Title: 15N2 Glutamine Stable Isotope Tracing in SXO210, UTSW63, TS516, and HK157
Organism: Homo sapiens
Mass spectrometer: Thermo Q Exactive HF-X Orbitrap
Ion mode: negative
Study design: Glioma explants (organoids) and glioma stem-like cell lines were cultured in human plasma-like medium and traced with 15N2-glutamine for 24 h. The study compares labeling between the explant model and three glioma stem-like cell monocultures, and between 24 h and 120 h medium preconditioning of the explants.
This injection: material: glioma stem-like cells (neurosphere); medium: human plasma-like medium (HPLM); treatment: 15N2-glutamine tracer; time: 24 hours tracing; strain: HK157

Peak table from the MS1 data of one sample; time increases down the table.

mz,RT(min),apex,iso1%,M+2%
589.974,9.92,3.4e4,-,-
338.066,9.94,1.0e5,-,-
305.567,9.94,4.5e4,-,-
72.009,9.94,3.5e4,-,-
633.126,9.96,5.9e4,47,-
611.144,9.98,2.8e5,30,13
426.022,9.98,1.6e5,-,-
263.475,9.98,1.1e5,-,-
427.019,9.98,5.7e4,-,-
291.083,9.98,5.7e4,-,-
263.973,9.98,5.0e4,-,-
428.016,9.98,5.0e4,-,-
360.011,9.98,3.8e4,-,-
197.010,9.98,3.7e4,-,-
294.483,9.98,3.4e4,-,-
200.912,9.98,3.3e4,-,-
507.982,10.00,2.5e5,-,-
527.970,10.00,1.7e5,-,-
305.068,10.00,1.1e5,-,-
587.979,10.00,9.1e4,50,-
565.926,10.00,7.3e4,36,-
335.902,10.00,5.5e4,-,-
210.008,10.00,3.9e4,-,-
609.961,10.00,3.5e4,-,-
195.992,10.00,3.3e4,-,-
112.004,10.00,3.2e4,-,-
506.984,10.02,2.8e5,-,-
241.980,10.02,1.1e5,-,-
508.978,10.02,1.1e5,-,-
543.944,10.02,9.1e4,45,29
528.967,10.02,9.1e4,-,-
549.952,10.02,7.0e4,40,-
527.958,10.02,4.3e4,-,-
172.915,10.02,3.9e4,-,-
78.959,10.04,2.8e5,-,-
529.964,10.04,6.5e4,37,-
337.898,10.04,4.8e4,-,-
203.067,10.04,3.8e4,-,-
649.101,10.04,3.7e4,-,-
293.486,10.05,6.1e4,-,-
168.985,10.07,8.9e4,-,-
236.023,10.07,7.9e4,-,-
184.938,10.07,4.2e4,-,-
341.923,10.07,3.3e4,-,-
302.890,10.09,8.7e4,-,-
264.472,10.09,4.6e4,-,-
155.037,10.09,3.4e4,-,-
246.981,10.11,2.0e5,-,-
286.912,10.11,1.3e5,-,-
288.909,10.11,5.6e4,-,-
276.943,10.11,3.5e4,-,-
273.883,10.11,3.2e4,-,-
115.999,10.13,4.0e5,-,-
116.928,10.13,3.1e5,-,-
310.902,10.13,6.2e4,-,-
368.976,10.15,3.5e4,-,-
181.009,10.17,2.7e5,-,-
216.036,10.17,5.3e4,-,-
384.986,10.19,4.9e4,-,-
172.953,10.19,3.5e4,-,-
181.000,10.21,9.9e4,-,-
168.993,10.21,6.4e4,-,-
127.001,10.21,4.0e4,-,-
278.986,10.21,3.9e4,-,-
305.023,10.21,3.5e4,-,-
392.917,10.21,3.4e4,-,-
232.924,10.23,3.8e5,-,-
235.953,10.23,1.4e5,-,-
204.913,10.23,8.7e4,-,-
155.004,10.23,8.4e4,-,-
168.981,10.25,3.3e5,-,-
384.952,10.25,6.2e4,-,-
374.920,10.25,3.8e4,-,-
126.905,10.25,3.4e4,-,-
482.928,10.25,3.1e4,-,-
368.919,10.27,6.0e4,-,-
292.946,10.27,4.3e4,-,-
178.934,10.27,3.6e4,-,-
204.970,10.29,1.5e5,-,-
225.005,10.29,1.3e5,-,-
236.918,10.29,1.0e5,-,-
168.985,10.29,9.3e4,-,-
263.012,10.29,4.9e4,-,-
176.983,10.29,4.4e4,-,-
165.040,10.29,3.8e4,-,-
172.953,10.29,3.7e4,-,-
87.020,10.29,3.4e4,-,-
141.013,10.29,3.3e4,-,-
474.866,10.29,3.2e4,-,-
286.973,10.31,7.2e4,-,-
156.944,10.31,4.3e4,-,-
400.924,10.31,4.2e4,-,-
442.935,10.31,3.4e4,-,-
490.840,10.31,3.3e4,-,-
220.944,10.33,2.1e5,-,-
385.114,10.33,5.9e4,-,-
141.048,10.33,4.2e4,-,-
173.001,10.33,3.4e4,-,-
330.921,10.33,3.1e4,-,-
176.994,10.35,6.0e4,-,-
233.924,10.35,5.8e4,-,-
203.056,10.35,3.7e4,-,-
325.065,10.37,2.8e5,11,-
341.039,10.37,1.3e5,-,-
347.047,10.37,1.1e5,-,-
204.989,10.37,1.0e5,-,-
363.021,10.37,8.9e4,-,-
158.009,10.37,7.8e4,-,-
119.011,10.37,5.1e4,-,-
445.024,10.37,4.4e4,-,-
429.050,10.37,3.6e4,-,-
172.916,10.37,3.2e4,-,-
326.062,10.39,6.8e4,-,-
86.025,10.39,5.1e4,-,-
132.995,10.39,5.0e4,-,-
157.050,10.39,3.4e4,-,-
102.056,10.39,3.3e4,-,-
286.070,10.41,3.3e5,-,-
98.955,10.41,2.5e5,-,-
96.009,10.41,1.4e5,-,-
146.046,10.41,9.4e4,-,-
209.976,10.41,5.5e4,-,-
226.035,10.41,4.1e4,-,-
94.963,10.41,3.3e4,-,-
261.072,10.43,4.4e5,-,-
287.953,10.43,3.3e5,-,-
366.926,10.43,2.6e5,-,-
210.972,10.43,2.5e5,-,-
336.898,10.43,1.8e5,-,-
270.939,10.43,1.3e5,-,-
168.948,10.43,1.2e5,-,-
423.033,10.43,9.5e4,-,-
289.949,10.43,9.4e4,-,-
247.057,10.43,8.3e4,-,-
224.854,10.43,7.2e4,-,-
396.865,10.43,6.7e4,-,-
330.863,10.43,5.9e4,-,-
445.014,10.43,5.1e4,-,-
290.946,10.43,4.9e4,-,-
269.942,10.43,4.4e4,-,-
350.861,10.43,4.2e4,-,-
185.118,10.43,4.2e4,-,-
126.019,10.43,4.0e4,-,-
372.971,10.43,3.9e4,-,-
314.889,10.43,3.8e4,-,-
460.988,10.43,3.4e4,-,-
402.047,10.45,4.9e5,-,-
354.061,10.45,1.9e5,-,-
74.025,10.45,1.1e5,-,-
154.918,10.45,6.0e4,-,-
256.911,10.45,5.1e4,-,-
426.997,10.45,4.0e4,-,-
322.940,10.45,3.6e4,-,-
196.923,10.46,5.7e5,-,-
134.916,10.46,2.9e5,-,-
98.964,10.46,2.4e5,-,-
336.859,10.46,2.0e5,-,-
218.905,10.46,1.7e5,-,-
292.821,10.46,1.6e5,-,-
253.914,10.46,1.6e5,-,-
352.833,10.46,1.5e5,-,-
358.841,10.46,1.3e5,-,-
472.782,10.46,1.2e5,-,-
175.937,10.46,9.9e4,-,-
348.902,10.46,9.8e4,-,-
176.933,10.46,7.5e4,-,-
234.879,10.46,7.0e4,-,-
356.888,10.46,5.8e4,-,-
208.937,10.46,5.8e4,-,-
296.921,10.46,5.7e4,-,-
470.799,10.46,4.4e4,-,-
454.825,10.46,4.3e4,-,-
251.032,10.46,4.2e4,-,-
338.856,10.46,3.3e4,-,-
200.945,10.48,4.5e5,-,-
276.847,10.48,3.9e5,-,-
389.051,10.48,3.6e5,-,-
270.925,10.48,3.3e5,-,-
218.944,10.48,2.9e5,-,-
216.919,10.48,2.8e5,-,-
97.959,10.48,2.8e5,-,-
238.891,10.48,2.8e5,-,-
260.873,10.48,2.7e5,-,-
254.865,10.48,2.2e5,-,-
359.040,10.48,2.1e5,-,-
79.957,10.48,2.0e5,-,-
374.814,10.48,2.0e5,-,-
178.963,10.48,1.8e5,-,-
312.894,10.48,1.4e5,-,-
330.892,10.48,1.4e5,-,-
254.911,10.48,1.3e5,-,-
374.824,10.48,1.2e5,-,-
327.015,10.48,1.0e5,-,-
358.850,10.48,1.0e5,-,-
396.796,10.48,1.0e5,-,-
224.857,10.48,9.5e4,-,-
149.009,10.48,8.3e4,-,-
342.876,10.48,7.8e4,-,-
390.788,10.48,7.7e4,-,-
217.948,10.48,6.6e4,-,-
494.763,10.48,6.5e4,-,-
210.008,10.48,6.0e4,-,-
380.822,10.48,5.8e4,-,-
300.893,10.48,5.2e4,-,-
374.899,10.48,4.6e4,-,-
137.024,10.48,4.5e4,-,-
488.755,10.48,4.4e4,-,-
392.923,10.48,4.2e4,-,-
213.989,10.48,3.9e4,-,-
135.945,10.50,3.9e5,-,-
200.986,10.50,2.4e5,-,-
298.922,10.50,1.4e5,-,-
187.026,10.50,1.0e5,-,-
418.778,10.50,9.6e4,-,-
434.752,10.50,8.4e4,-,-
430.863,10.50,6.4e4,-,-
294.993,10.50,5.1e4,-,-
270.839,10.50,4.7e4,-,-
338.914,10.50,3.9e4,-,-
326.187,10.50,3.8e4,-,-
370.868,10.50,3.6e4,-,-
334.863,10.50,3.5e4,-,-
315.041,10.52,6.5e5,12,-
343.995,10.52,5.2e5,-,-
191.019,10.52,3.0e5,-,-
361.007,10.52,1.8e5,-,-
160.015,10.52,1.0e5,-,-
282.948,10.52,9.5e4,-,-
289.067,10.52,8.6e4,-,-
240.937,10.52,6.2e4,-,-
367.105,10.52,5.2e4,-,-
119.059,10.52,5.0e4,-,-
236.988,10.52,4.7e4,-,-
339.200,10.52,4.7e4,-,-
360.011,10.52,4.5e4,-,-
204.005,10.52,4.1e4,-,-
110.025,10.52,4.1e4,-,-
285.989,10.52,3.9e4,-,-
138.970,10.54,4.9e5,-,-
273.883,10.54,5.9e4,-,-
87.020,10.54,3.2e4,-,-
208.934,10.56,5.0e5,-,-
168.985,10.58,7.7e4,-,-
384.959,10.58,7.3e4,-,-
168.994,10.58,5.7e4,-,-
203.056,10.58,3.4e4,-,-
217.029,10.60,2.7e5,-,-
242.052,10.60,5.7e4,-,-
384.985,10.60,4.8e4,-,-
362.906,10.60,4.3e4,-,-
280.903,10.60,3.4e4,-,-
154.026,10.60,3.4e4,-,-
259.920,10.62,4.0e4,-,-
154.947,10.64,6.0e5,-,-
116.928,10.64,6.0e5,-,-
340.924,10.64,1.4e5,-,-
101.062,10.64,8.3e4,-,-
456.857,10.64,4.8e4,-,-
230.045,10.64,4.4e4,-,-
135.045,10.64,3.1e4,-,-
302.947,10.66,1.2e5,-,-
153.981,10.66,8.7e4,-,-
368.919,10.66,5.8e4,-,-
172.915,10.66,3.9e4,-,-
344.958,10.68,1.1e5,-,-
360.932,10.68,7.6e4,-,-
384.960,10.68,7.4e4,-,-
442.935,10.68,4.7e4,-,-
173.000,10.68,3.9e4,-,-
198.962,10.68,3.2e4,-,-
174.954,10.70,1.7e5,-,-
169.029,10.70,1.1e5,-,-
144.975,10.70,8.2e4,-,-
302.890,10.70,8.1e4,-,-
71.014,10.70,7.7e4,-,-
236.918,10.72,1.0e5,-,-
141.020,10.72,4.1e4,-,-
352.945,10.72,3.2e4,-,-
118.969,10.74,6.1e4,-,-
345.015,10.74,3.6e4,-,-
173.957,10.76,2.6e5,-,-
220.887,10.76,1.1e5,-,-
204.913,10.76,9.7e4,-,-
286.973,10.76,8.4e4,-,-
178.972,10.76,6.0e4,-,-
248.057,10.76,3.7e4,-,-
384.951,10.78,6.2e4,-,-
360.989,10.78,4.1e4,-,-
176.983,10.78,3.6e4,-,-
339.927,10.78,3.5e4,-,-
96.969,10.80,4.0e5,-,-
356.898,10.80,5.1e4,-,-
232.924,10.82,4.6e5,-,-
233.924,10.82,6.7e4,-,-
155.947,10.82,6.5e4,-,-
234.921,10.82,5.4e4,-,-
99.009,10.82,4.5e4,-,-
538.860,10.82,3.8e4,-,-
440.883,10.82,3.8e4,-,-
232.979,10.84,2.4e5,-,-
210.931,10.84,1.9e5,-,-
286.912,10.84,1.2e5,-,-
286.916,10.84,1.0e5,-,-
292.891,10.84,9.5e4,-,-
505.940,10.84,4.1e4,-,-
174.962,10.84,4.1e4,-,-
282.957,10.84,3.6e4,-,-
376.906,10.84,3.5e4,-,-
483.958,10.86,1.6e5,-,-
168.993,10.86,5.6e4,-,-
504.943,10.86,4.4e4,-,-
402.995,10.86,4.1e4,-,-
195.042,10.86,3.5e4,-,-
368.976,10.86,3.5e4,-,-
482.961,10.88,1.8e5,-,-
400.924,10.88,4.9e4,-,-
403.992,10.88,4.0e4,-,-
385.114,10.89,5.5e4,-,-
484.955,10.89,5.2e4,-,-
216.036,10.89,5.0e4,-,-
141.048,10.89,4.4e4,-,-
426.961,10.89,4.3e4,-,-
172.916,10.89,3.8e4,-,-
374.920,10.89,3.5e4,-,-
251.961,10.89,3.2e4,-,-
116.972,10.91,1.8e5,-,-
168.949,10.91,1.0e5,-,-
288.909,10.91,6.4e4,-,-
140.986,10.91,5.4e4,-,-
96.977,10.93,4.6e4,-,-
384.957,10.93,3.6e4,-,-
238.910,10.93,3.1e4,-,-
313.931,10.95,7.1e4,-,-
292.946,10.95,5.8e4,-,-
99.006,10.97,4.9e5,-,-
246.981,10.97,2.0e5,-,-
235.953,10.97,1.3e5,-,-
318.921,10.97,8.0e4,-,-
209.934,10.97,5.8e4,-,-
141.020,10.97,4.7e4,-,-
204.970,10.99,1.4e5,-,-
93.009,10.99,3.9e4,-,-
139.975,10.99,3.4e4,-,-
482.974,10.99,3.2e4,-,-
262.955,11.01,2.3e5,-,-
202.037,11.01,3.7e4,-,-
101.042,11.01,3.7e4,-,-
173.001,11.01,3.5e4,-,-
189.040,11.01,3.4e4,-,-
236.861,11.01,3.4e4,-,-
154.950,11.01,3.3e4,-,-
154.965,11.03,2.0e5,-,-
278.929,11.03,7.4e4,-,-
481.977,11.03,4.5e4,-,-
111.009,11.05,1.1e5,-,-
140.986,11.05,4.6e4,-,-
280.957,11.05,4.3e4,-,-
466.896,11.05,3.5e4,-,-
114.936,11.05,3.3e4,-,-
173.009,11.07,9.0e4,-,-
94.964,11.07,3.4e4,-,-
132.982,11.07,3.3e4,-,-
185.010,11.09,5.3e5,-,-
168.985,11.09,7.7e4,-,-
85.029,11.09,6.3e4,-,-
448.989,11.09,3.4e4,-,-
110.036,11.11,1.0e5,-,-
143.991,11.11,4.7e4,-,-
318.864,11.11,3.6e4,-,-
196.903,11.15,5.3e4,-,-
101.080,11.15,3.6e4,-,-
169.098,11.15,3.6e4,-,-
155.037,11.15,3.4e4,-,-
132.946,11.17,3.2e4,-,-
314.847,11.19,6.6e4,-,-
422.087,11.19,5.3e4,-,-
227.021,11.19,3.7e4,-,-
159.894,11.21,2.1e5,-,-
317.848,11.21,8.5e4,-,-
320.850,11.21,7.2e4,-,-
196.902,11.21,5.0e4,-,-
175.025,11.21,4.3e4,-,-
162.893,11.23,3.7e5,-,-
160.892,11.23,2.6e5,-,-
156.894,11.23,2.2e5,-,-
161.894,11.23,1.8e5,-,-
318.848,11.23,1.7e5,-,-
158.893,11.23,1.5e5,-,-
164.895,11.23,1.3e5,-,-
315.848,11.23,1.2e5,-,-
312.849,11.23,1.0e5,-,-
241.870,11.23,7.0e4,-,-
384.828,11.23,5.5e4,-,-
235.872,11.23,5.0e4,-,-
316.847,11.25,1.2e5,-,-
231.016,11.25,4.1e4,-,-
360.829,11.25,3.7e4,-,-
96.977,11.27,4.0e4,-,-
168.985,11.29,7.9e4,-,-
194.855,11.31,4.2e4,-,-
